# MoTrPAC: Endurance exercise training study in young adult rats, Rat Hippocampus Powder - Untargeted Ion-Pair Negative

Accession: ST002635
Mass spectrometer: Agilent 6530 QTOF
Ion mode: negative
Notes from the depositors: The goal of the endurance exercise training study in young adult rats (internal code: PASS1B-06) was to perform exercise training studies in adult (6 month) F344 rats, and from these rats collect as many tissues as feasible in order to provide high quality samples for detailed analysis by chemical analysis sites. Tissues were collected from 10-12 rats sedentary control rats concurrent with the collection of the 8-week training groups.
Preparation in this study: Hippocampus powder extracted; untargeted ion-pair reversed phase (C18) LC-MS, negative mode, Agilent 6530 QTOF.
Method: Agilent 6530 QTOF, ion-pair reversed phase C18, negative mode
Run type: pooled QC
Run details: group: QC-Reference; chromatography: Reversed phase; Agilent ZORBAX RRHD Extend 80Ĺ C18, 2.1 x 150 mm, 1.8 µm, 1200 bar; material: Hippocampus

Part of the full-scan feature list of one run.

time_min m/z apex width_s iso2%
16.91 675.024 1.4e3 43 -
16.93 790.585 4.1e3 31 67
16.93 816.575 3.8e3 23 -
16.93 946.540 3.4e3 13 28
16.93 807.622 3.2e3 16 -
16.93 613.385 2.8e3 9 -
16.93 141.017 2.7e3 46 -
16.93 886.577 2.3e3 17 -
16.93 869.569 2.2e3 27 -
16.93 732.539 2.0e3 16 -
16.93 843.558 1.9e3 7 -
16.93 846.565 1.6e3 15 -
16.93 1177.458 1.2e3 7 -
16.93 896.629 1.2e3 12 -
16.93 900.595 1.1e3 23 -
16.95 1005.501 4.9e3 11 20
16.95 863.572 3.7e3 11 -
16.95 823.614 2.8e3 30 -
16.95 804.637 2.7e3 23 -
16.95 610.408 2.0e3 10 -
16.95 881.638 1.9e3 11 -
16.95 824.607 1.9e3 33 -
16.95 413.327 1.9e3 17 -
16.95 747.617 1.5e3 16 -
16.95 840.576 1.4e3 20 -
16.95 625.420 1.4e3 12 -
16.95 812.594 1.3e3 29 -
16.98 1090.585 4.8e3 7 -
16.98 996.839 4.3e3 7 -
16.98 914.664 4.0e3 7 -
16.98 819.632 3.8e3 11 -
16.98 389.347 3.4e3 7 -
16.98 494.348 2.9e3 7 -
16.98 918.640 2.8e3 7 -
16.98 792.664 2.5e3 7 -
16.98 390.349 1.9e3 7 -
16.98 377.228 1.5e3 7 -
16.98 557.037 1.4e3 7 -
16.98 1116.602 1.4e3 7 -
16.98 393.014 1.3e3 7 -
